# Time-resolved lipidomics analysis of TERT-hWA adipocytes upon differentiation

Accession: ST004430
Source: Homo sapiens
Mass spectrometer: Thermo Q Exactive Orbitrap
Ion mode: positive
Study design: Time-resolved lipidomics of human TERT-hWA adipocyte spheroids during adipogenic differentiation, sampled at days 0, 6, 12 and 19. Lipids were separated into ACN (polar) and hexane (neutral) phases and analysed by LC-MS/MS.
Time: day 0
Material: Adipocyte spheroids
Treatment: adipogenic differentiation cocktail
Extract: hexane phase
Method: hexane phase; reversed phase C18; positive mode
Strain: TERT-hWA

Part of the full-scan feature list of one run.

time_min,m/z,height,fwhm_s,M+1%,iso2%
0.27,312.8887,1.0e4,19,-,-
0.37,499.9048,1.2e4,24,-,-
0.37,256.1548,1.2e4,19,-,-
0.41,348.8776,1.4e4,19,-,-
0.41,329.3611,1.1e4,22,-,-
0.41,418.8806,9.9e3,22,-,-
0.46,457.2336,1.2e4,30,-,-
0.50,313.1620,1.2e4,13,-,-
0.50,688.5214,1.1e4,30,-,-
0.54,365.3460,1.2e4,22,-,-
0.54,485.8677,1.1e4,19,-,-
0.54,299.2585,1.0e4,27,-,-
0.59,448.7841,1.2e4,22,-,-
0.64,346.2592,1.2e4,16,-,-
0.64,388.2696,1.1e4,13,-,-
0.77,624.8482,2.1e5,16,-,-
0.77,410.8565,1.8e5,11,-,-
0.77,556.8604,1.6e5,16,-,-
0.77,692.8351,1.6e5,13,-,-
0.77,634.8763,1.5e5,16,-,-
0.77,478.8440,1.3e5,13,-,-
0.77,760.8218,1.3e5,11,-,-
0.77,546.8317,1.2e5,11,-,-
0.77,379.2493,1.2e5,8,-,-
0.77,457.2778,1.1e5,13,-,-
0.77,490.8698,9.9e4,19,-,-
0.77,770.8515,9.8e4,19,-,-
0.77,342.8689,9.5e4,13,-,-
0.77,480.8409,9.4e4,16,-,-
0.77,614.8190,9.1e4,8,-,-
0.77,412.8535,8.9e4,16,-,-
0.77,251.1646,5.5e4,62,-,-
0.77,311.2559,4.9e4,29,-,-
0.77,336.1289,4.3e4,13,-,-
0.81,416.2858,1.8e5,13,-,-
0.81,384.2392,1.3e5,8,-,-
0.81,257.2226,1.1e5,11,-,-
0.81,702.8637,1.1e5,16,-,-
0.81,287.1968,1.0e5,13,-,-
0.81,272.9446,9.2e4,16,-,-
